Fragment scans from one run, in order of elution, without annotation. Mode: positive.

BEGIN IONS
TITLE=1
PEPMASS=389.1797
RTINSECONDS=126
143.1201 6
147.0455 5
159.0924 4
173.0942 4
173.1309 6
227.1265 7
244.1066 9
387.1658 35
389.1774 100
END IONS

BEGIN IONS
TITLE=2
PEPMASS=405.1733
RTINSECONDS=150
102.0562 5
158.0850 6
201.1297 6
403.1566 28
405.1729 100
END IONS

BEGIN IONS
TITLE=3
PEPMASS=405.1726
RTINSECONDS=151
120.0830 4
158.0832 9
403.1553 19
405.1728 100
END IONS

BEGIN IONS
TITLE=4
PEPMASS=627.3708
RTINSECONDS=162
86.0969 23
132.1020 4
245.1857 100
246.1904 12
263.1386 4
403.1591 4
405.1747 6
542.0121 2
624.0342 19
625.0371 3
END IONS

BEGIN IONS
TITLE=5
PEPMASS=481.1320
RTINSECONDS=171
84.0822 6
120.0790 8
129.1027 10
181.0495 8
185.0811 17
187.0387 5
263.1393 7
317.0843 100
318.0873 12
481.1303 56
END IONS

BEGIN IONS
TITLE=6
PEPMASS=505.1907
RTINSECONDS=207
86.0967 9
129.1019 13
133.0643 61
137.0594 100
138.0635 13
165.0905 80
166.0927 11
181.0853 9
183.1018 30
257.1383 33
END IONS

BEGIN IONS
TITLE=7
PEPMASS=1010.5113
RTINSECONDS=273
227.1016 38
231.0961 100
326.1700 28
441.1957 34
455.2108 40
526.2476 23
540.2628 39
669.3038 31
740.3416 38
811.3766 30
END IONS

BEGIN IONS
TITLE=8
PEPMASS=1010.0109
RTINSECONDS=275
227.1012 27
231.0961 100
326.1701 29
441.1958 29
455.2108 37
540.2617 35
597.2805 23
669.3043 31
740.3408 38
811.3777 32
END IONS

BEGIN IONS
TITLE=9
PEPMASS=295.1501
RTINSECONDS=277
145.0632 7
173.0597 18
175.0739 7
191.0703 13
203.0691 45
204.0729 8
221.0800 100
222.0828 15
257.1200 7
295.1513 29
END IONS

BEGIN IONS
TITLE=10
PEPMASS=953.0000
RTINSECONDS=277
227.1016 100
326.1701 47
441.1959 60
455.2120 63
526.2476 38
540.2634 65
597.2832 36
669.3052 49
740.3420 57
811.3782 40
END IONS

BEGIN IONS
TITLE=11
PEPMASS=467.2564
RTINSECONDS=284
127.0370 8
195.1367 8
309.2011 14
365.2326 12
367.2427 9
391.2457 9
407.2376 13
409.2506 20
465.2451 27
467.2596 100
END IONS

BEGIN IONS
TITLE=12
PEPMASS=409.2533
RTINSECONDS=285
216.1220 12
349.2345 30
350.2378 9
409.2533 100
END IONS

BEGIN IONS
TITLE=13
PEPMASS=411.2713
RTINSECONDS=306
253.1355 2
309.1676 4
349.2360 5
351.2493 12
352.2487 3
395.1950 3
409.2543 47
411.2685 100
END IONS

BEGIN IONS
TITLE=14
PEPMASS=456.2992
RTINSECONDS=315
133.1017 4
147.1166 3
165.1278 3
351.2564 5
395.2747 50
396.2829 12
397.2807 3
453.2772 40
454.2797 10
456.2985 100
END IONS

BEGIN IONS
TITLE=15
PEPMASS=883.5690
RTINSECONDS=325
449.2454 6
450.2468 2
451.2649 47
452.2684 12
453.2803 100
454.2842 29
455.2873 9
END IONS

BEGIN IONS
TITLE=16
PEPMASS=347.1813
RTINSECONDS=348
91.0537 1
117.0726 1
231.1739 2
245.1516 13
246.1516 3
249.1843 1
269.1505 7
287.1605 8
288.1597 2
347.1817 100
END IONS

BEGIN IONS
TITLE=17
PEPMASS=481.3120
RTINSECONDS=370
125.0219 2
377.2646 9
379.2812 11
380.2828 3
401.2686 2
403.2824 5
421.2927 8
422.2936 3
479.2978 35
481.3120 100
END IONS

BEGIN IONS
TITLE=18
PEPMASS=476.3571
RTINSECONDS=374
81.0333 10
133.1002 10
193.1228 17
195.1376 100
196.1421 17
211.1324 19
235.1685 48
236.1736 10
317.2473 14
379.2822 14
END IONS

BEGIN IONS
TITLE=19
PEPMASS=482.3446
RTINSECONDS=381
98.0599 4
322.2731 100
323.2767 24
324.2802 3
379.2792 4
403.2793 2
END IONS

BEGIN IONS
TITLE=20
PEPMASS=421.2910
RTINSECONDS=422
98.9751 1
358.2512 1
359.2387 2
362.2084 1
379.2141 1
403.2857 1
407.2084 1
418.2639 2
419.2748 14
421.2915 100
END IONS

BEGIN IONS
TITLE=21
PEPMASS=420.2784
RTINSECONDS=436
315.2271 7
317.2493 5
339.2294 4
357.2336 6
359.2491 7
360.2587 5
361.2746 10
417.2614 48
418.2640 45
420.2780 100
END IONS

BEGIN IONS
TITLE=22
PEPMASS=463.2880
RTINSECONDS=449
81.0704 8
95.0881 10
98.9867 9
109.1002 8
127.0133 8
155.0097 12
201.0520 9
337.2715 100
338.2777 25
461.2847 33
END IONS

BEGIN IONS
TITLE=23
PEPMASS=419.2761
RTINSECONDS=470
107.0862 7
121.1003 7
123.1169 7
149.1290 6
333.2079 17
358.2716 10
361.2036 6
386.2606 6
417.2618 14
419.2750 100
END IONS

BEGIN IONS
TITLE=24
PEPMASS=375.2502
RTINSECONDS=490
135.1195 5
375.2500 100
END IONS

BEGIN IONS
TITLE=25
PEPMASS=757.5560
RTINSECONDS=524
125.0205 2
184.0729 7
377.2656 100
378.2689 27
379.2731 4
399.2481 3
401.2631 2
403.2815 74
404.2840 14
405.2958 8
END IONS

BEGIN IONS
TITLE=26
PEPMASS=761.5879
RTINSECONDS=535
184.0731 100
185.0787 5
379.2803 2
381.2936 7
382.2993 5
403.2812 94
404.2870 33
405.2918 4
758.5724 6
759.5740 5
END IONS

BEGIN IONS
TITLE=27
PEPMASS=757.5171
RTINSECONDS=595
117.0853 2
175.1337 3
184.0730 100
185.0753 4
389.2562 2
457.2290 3
505.3359 3
563.3741 2
613.5210 3
757.5176 70
END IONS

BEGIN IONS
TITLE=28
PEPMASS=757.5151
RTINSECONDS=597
175.1348 3
184.0371 3
184.0733 100
185.0760 3
389.2487 3
457.2254 3
575.5167 3
757.5163 74
END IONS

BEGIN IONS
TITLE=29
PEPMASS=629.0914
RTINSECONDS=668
448.3089 6
563.3671 7
629.0912 100
END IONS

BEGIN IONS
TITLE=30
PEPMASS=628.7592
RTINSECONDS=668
409.2610 6
467.2984 5
628.7551 100
END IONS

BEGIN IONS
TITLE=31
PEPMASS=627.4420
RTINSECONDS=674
505.3412 28
621.4240 25
624.0350 100
624.3688 30
625.0394 26
625.3939 25
END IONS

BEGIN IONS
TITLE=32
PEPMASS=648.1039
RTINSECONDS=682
409.2745 5
447.2912 5
503.3099 5
648.1057 100
END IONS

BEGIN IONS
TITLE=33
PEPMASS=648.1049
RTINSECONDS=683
447.2891 6
448.2928 4
648.1042 100
END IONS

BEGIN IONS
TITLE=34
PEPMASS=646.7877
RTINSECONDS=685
389.2503 78
438.2883 76
447.2904 83
467.8124 58
505.3365 83
563.3763 74
621.4217 100
END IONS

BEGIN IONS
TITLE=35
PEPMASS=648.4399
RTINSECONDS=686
331.2108 2
389.2426 4
409.2694 2
438.2901 2
447.2979 4
448.2904 2
563.3737 3
621.4018 2
648.4407 100
END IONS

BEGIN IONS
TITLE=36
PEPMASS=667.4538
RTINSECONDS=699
233.1752 3
313.1967 6
394.2446 4
438.2870 8
447.2904 4
475.2917 4
651.4268 7
651.7562 4
667.4484 100
END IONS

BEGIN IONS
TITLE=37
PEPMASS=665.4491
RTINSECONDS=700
233.1703 52
380.2414 51
409.2630 100
417.2325 45
496.3264 50
525.8445 53
622.0239 46
651.4360 81
651.7700 68
END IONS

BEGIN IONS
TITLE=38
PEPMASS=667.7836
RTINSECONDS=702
351.2228 3
389.2555 2
417.2409 3
467.3110 3
533.3322 3
539.3437 2
563.3683 3
651.7617 3
652.1035 2
667.7863 100
END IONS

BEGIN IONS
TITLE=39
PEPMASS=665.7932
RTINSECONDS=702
380.2501 67
394.7505 58
409.2721 78
423.2628 62
438.2788 68
505.3392 66
563.3772 94
621.4176 65
651.4397 74
651.7680 100
END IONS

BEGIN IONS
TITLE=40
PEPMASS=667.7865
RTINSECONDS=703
313.1977 4
380.2386 4
389.2453 4
409.2638 4
438.2891 5
447.2914 7
563.3765 3
651.4283 4
651.7614 4
667.7860 100
END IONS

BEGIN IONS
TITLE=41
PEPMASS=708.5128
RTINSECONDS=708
439.2032 11
495.2648 56
496.2664 18
551.3274 81
552.3306 33
607.3911 100
608.3929 35
663.4512 98
664.4557 38
665.4666 8
END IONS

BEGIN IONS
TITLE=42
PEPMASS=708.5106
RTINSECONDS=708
439.2086 10
495.2666 69
496.2673 24
551.3268 97
552.3314 47
607.3902 100
608.3936 48
663.4518 98
664.4561 52
665.4609 9
END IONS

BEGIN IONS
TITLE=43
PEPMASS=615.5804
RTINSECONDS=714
615.4474 3
615.4969 5
615.5815 100
END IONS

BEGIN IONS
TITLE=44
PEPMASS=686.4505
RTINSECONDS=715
87.0436 4
365.2235 3
394.2465 5
475.2838 4
591.3689 4
670.7787 7
683.2567 4
683.4338 4
683.6638 8
686.4466 100
END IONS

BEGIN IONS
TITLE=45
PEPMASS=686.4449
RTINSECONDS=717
117.0908 4
389.2560 4
447.2903 4
563.3718 5
683.2567 7
683.4619 6
684.4423 4
686.4451 100
END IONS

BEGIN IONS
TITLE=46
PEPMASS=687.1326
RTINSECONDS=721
389.2465 3
452.2858 3
496.3331 3
616.4985 3
684.4409 3
685.4356 43
687.1327 100
END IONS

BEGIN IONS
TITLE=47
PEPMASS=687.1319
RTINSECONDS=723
371.2413 3
389.2504 3
438.2870 5
447.3009 4
496.3411 3
615.4967 9
616.4987 7
621.4216 3
685.4324 39
687.1345 100
END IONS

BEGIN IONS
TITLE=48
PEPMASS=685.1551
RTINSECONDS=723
186.1215 15
371.2335 16
409.7690 14
438.2875 19
467.8067 16
615.4951 100
616.4883 26
679.4628 16
683.4517 19
END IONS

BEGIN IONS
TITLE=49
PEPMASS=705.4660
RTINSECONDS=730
423.2629 8
481.8028 7
510.3377 6
591.3747 7
641.5102 77
642.5149 31
649.4083 6
690.1328 10
690.7957 8
705.4625 100
END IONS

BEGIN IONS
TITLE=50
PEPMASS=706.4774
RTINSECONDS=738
447.2967 7
495.2589 6
703.6785 10
703.8749 6
706.4803 100
END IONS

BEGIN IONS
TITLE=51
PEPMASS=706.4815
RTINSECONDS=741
409.2614 4
447.2862 4
467.3089 4
467.8184 3
663.4451 4
703.8820 5
704.0762 3
706.4811 100
END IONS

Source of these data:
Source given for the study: food metagenome
Instrument: maXis
Method: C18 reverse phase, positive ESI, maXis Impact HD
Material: food
Extract: ethanol-water
Title: GFOP - Food - Plate1-26;28
Repository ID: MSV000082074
